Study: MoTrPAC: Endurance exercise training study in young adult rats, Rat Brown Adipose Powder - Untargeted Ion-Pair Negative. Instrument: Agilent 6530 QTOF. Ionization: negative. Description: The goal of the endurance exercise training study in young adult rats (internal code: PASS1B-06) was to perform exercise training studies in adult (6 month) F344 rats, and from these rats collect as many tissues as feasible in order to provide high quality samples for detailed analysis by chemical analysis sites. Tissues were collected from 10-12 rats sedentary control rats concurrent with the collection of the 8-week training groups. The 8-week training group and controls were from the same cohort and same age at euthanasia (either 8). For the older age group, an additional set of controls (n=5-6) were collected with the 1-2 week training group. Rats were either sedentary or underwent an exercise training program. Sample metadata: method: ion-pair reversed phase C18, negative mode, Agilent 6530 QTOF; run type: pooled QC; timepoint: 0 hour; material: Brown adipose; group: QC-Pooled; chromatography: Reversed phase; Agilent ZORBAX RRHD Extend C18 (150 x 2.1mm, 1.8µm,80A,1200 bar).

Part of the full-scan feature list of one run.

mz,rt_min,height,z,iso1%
272.045,5.86,1.2e4,-,-
296.009,5.86,1.2e4,-,-
241.012,5.88,1.6e4,-,-
78.960,5.91,2.4e4,-,-
194.947,5.95,7.5e4,-,-
96.970,5.95,6.5e4,-,-
412.882,5.95,2.6e4,-,-
624.801,5.95,1.9e4,-,-
292.924,5.96,3.8e4,-,-
176.936,5.96,3.6e4,-,-
314.906,5.96,2.9e4,-,-
390.901,5.96,2.2e4,-,-
526.825,5.96,2.0e4,-,-
630.818,5.96,1.9e4,-,-
216.929,5.96,1.4e4,-,-
532.841,5.98,2.0e4,-,-
744.760,5.98,1.7e4,-,-
260.035,6.01,1.5e4,-,-
136.892,6.05,6.4e4,-,-
135.895,6.05,2.1e4,-,-
134.895,6.06,1.7e5,-,-
399.949,6.06,1.3e4,-,-
541.034,6.30,1.2e4,1,19
152.002,6.31,5.7e4,1,10
259.023,6.31,5.6e4,1,7
519.052,6.33,7.9e4,1,14
371.036,6.33,1.3e4,1,13
801.064,6.33,1.2e4,1,27
412.032,6.35,2.7e4,1,17
128.036,6.43,7.3e4,1,6
89.025,6.45,1.4e4,-,-
240.049,6.45,1.3e4,1,12
289.030,6.56,3.1e4,1,9
217.003,6.56,1.7e4,1,11
311.001,6.56,1.2e4,-,-
265.042,6.60,2.1e4,-,-
96.970,6.61,1.9e4,-,-
203.083,6.63,3.9e4,1,16
116.929,6.65,2.3e4,-,-
130.945,6.65,1.3e4,1,13
262.050,6.66,3.3e4,-,-
195.008,6.70,1.7e4,-,-
350.978,6.71,1.4e4,-,-
453.018,6.71,1.3e4,-,-
431.037,6.73,4.5e4,1,11
270.932,6.73,1.9e4,1,17
625.032,6.73,1.4e4,-,-
343.021,6.75,5.7e5,1,7
171.007,6.75,3.3e5,1,4
365.003,6.75,9.6e4,-,-
537.016,6.75,9.5e4,1,12
78.960,6.75,4.1e4,-,-
709.030,6.75,3.5e4,1,20
472.063,6.75,2.7e4,1,20
903.025,6.75,2.1e4,1,20
731.011,6.75,1.9e4,-,-
558.999,6.75,1.8e4,-,-
515.034,6.75,1.8e4,-,-
440.990,6.75,1.8e4,-,-
462.977,6.75,1.6e4,1,11
552.983,6.75,1.4e4,1,15
386.985,6.75,1.4e4,-,-
253.010,6.76,1.4e4,1,10
330.974,6.80,1.4e4,1,11
485.016,6.80,1.1e4,-,-
297.036,6.81,4.8e4,1,10
417.049,6.81,1.9e4,1,14
1024.044,6.83,4.9e4,1,25
103.041,6.83,4.7e4,1,5
229.070,6.83,4.1e4,1,9
349.082,6.83,2.8e4,1,15
955.972,6.83,2.1e4,-,-
367.055,6.83,2.0e4,1,20
423.066,6.83,1.8e4,1,15
263.008,6.83,1.8e4,1,13
1037.931,6.83,1.5e4,1,34
980.018,6.85,1.6e5,1,21
982.992,6.85,7.3e4,1,21
1051.948,6.85,1.9e4,1,38
355.099,6.85,1.8e4,1,16
305.056,6.85,1.7e4,-,-
475.111,6.85,1.6e4,1,18
431.085,6.85,1.4e4,1,20
493.084,6.85,1.3e4,-,-
80.917,6.88,5.0e4,-,-
78.920,6.88,4.0e4,-,-
300.049,6.90,2.3e4,1,13
292.047,6.90,1.4e4,-,-
178.844,6.90,1.2e4,-,-
360.014,6.91,1.2e4,1,14
166.018,6.93,3.3e5,1,6
355.025,6.93,4.0e4,1,13
333.043,6.93,2.1e4,-,-
265.943,6.93,1.5e4,1,21
250.996,6.93,1.2e4,-,-
366.027,6.96,7.0e4,1,11
388.009,6.96,2.4e4,1,13
288.120,6.98,2.4e4,1,15
184.073,7.03,2.0e4,-,-
146.966,7.11,1.9e4,-,-
130.945,7.11,1.5e4,-,-
141.017,7.11,1.4e4,-,-
381.009,7.11,1.3e4,1,21
116.929,7.13,1.9e4,-,-
299.007,7.13,1.6e4,-,-
308.038,7.16,1.7e4,1,22
720.053,7.16,1.2e4,-,-
760.077,7.18,6.3e4,1,28
971.146,7.18,1.9e4,1,38
745.108,7.18,1.4e4,-,-
834.115,7.18,1.3e4,1,30
662.103,7.19,1.1e6,1,26
540.055,7.19,6.4e5,1,19
993.657,7.19,1.8e5,2,79
662.604,7.19,5.2e4,-,-
725.097,7.19,2.8e4,1,33
601.078,7.19,1.8e4,2,47
932.633,7.19,1.5e4,2,75
686.100,7.19,1.5e4,1,24
684.084,7.23,3.7e4,1,29
1004.648,7.23,2.5e4,2,89
762.029,7.23,2.3e4,1,40
744.105,7.24,4.3e4,-,-
562.036,7.24,1.9e4,-,-
196.029,7.24,1.8e4,1,7
612.070,7.24,1.4e4,2,44
644.039,7.26,1.7e4,1,20
747.080,7.26,1.4e4,1,26
985.153,7.31,2.9e4,1,37
1007.134,7.31,1.7e4,1,41
322.045,7.34,1.1e5,1,11
146.967,7.34,3.2e4,-,-
645.096,7.34,2.5e4,1,24
407.023,7.34,1.8e4,1,13
404.048,7.36,1.8e4,1,18
422.999,7.41,1.4e4,1,16
418.105,7.41,1.4e4,1,17
234.977,7.43,1.3e4,1,11
217.004,7.44,3.1e4,-,-
299.007,7.44,1.7e4,-,-
700.118,7.44,1.7e4,1,36
381.010,7.44,1.7e4,-,-
229.013,7.53,2.9e4,1,7
459.031,7.53,1.3e4,1,16
313.990,7.53,1.1e4,-,-
311.016,7.54,1.8e4,1,12
481.010,7.54,1.2e4,1,17
116.929,7.59,1.7e4,-,-
721.128,7.59,1.5e4,1,32
59.015,7.64,1.1e4,-,-
141.018,7.66,2.2e4,1,7
130.945,7.69,1.9e4,-,-
214.182,7.71,1.5e4,1,19
303.033,7.73,3.4e4,1,12
325.015,7.73,2.5e4,1,13
709.127,7.73,2.2e4,1,29
259.023,7.78,1.2e4,1,13
234.044,7.78,1.2e4,-,-
61.989,7.83,1.8e4,-,-
323.030,7.89,5.6e5,1,12
647.066,7.89,5.2e5,1,21
971.101,7.89,7.9e4,1,33
408.007,7.89,7.7e4,1,13
669.047,7.89,6.4e4,1,22
993.083,7.89,4.6e4,1,35
345.011,7.89,4.5e4,1,14
422.955,7.89,2.4e4,-,-
1015.065,7.89,2.1e4,1,31
449.058,7.89,1.9e4,1,17
405.032,7.89,1.5e4,1,19
754.025,7.89,1.3e4,1,25
386.025,7.89,1.1e4,-,-
421.000,7.91,1.9e4,1,13
671.028,7.99,4.7e4,1,22
686.039,8.01,1.9e4,1,24
347.016,8.03,2.9e5,1,12
710.048,8.03,1.7e5,1,25
695.038,8.03,1.3e5,1,25
1058.070,8.03,4.2e4,1,41
732.028,8.03,2.5e4,1,33
1080.051,8.03,2.4e4,1,41
431.987,8.03,1.9e4,1,16
1043.061,8.03,1.6e4,1,38
717.018,8.03,1.4e4,1,35
410.007,8.03,1.4e4,1,17
362.026,8.04,1.9e5,1,14
725.058,8.04,6.4e4,1,28
1073.080,8.04,3.8e4,1,39
1095.060,8.04,2.1e4,1,46
747.038,8.04,1.4e4,1,31
446.997,8.06,1.5e4,1,19
146.966,8.14,1.6e4,-,-
61.989,8.33,3.4e4,-,-
134.047,8.33,1.4e4,1,7
431.034,8.53,7.1e4,1,15
707.137,8.53,1.4e4,-,-
693.120,8.54,1.6e6,1,26
346.057,8.54,1.5e6,1,13
1040.183,8.54,6.2e5,1,39
982.992,8.54,3.2e5,1,21
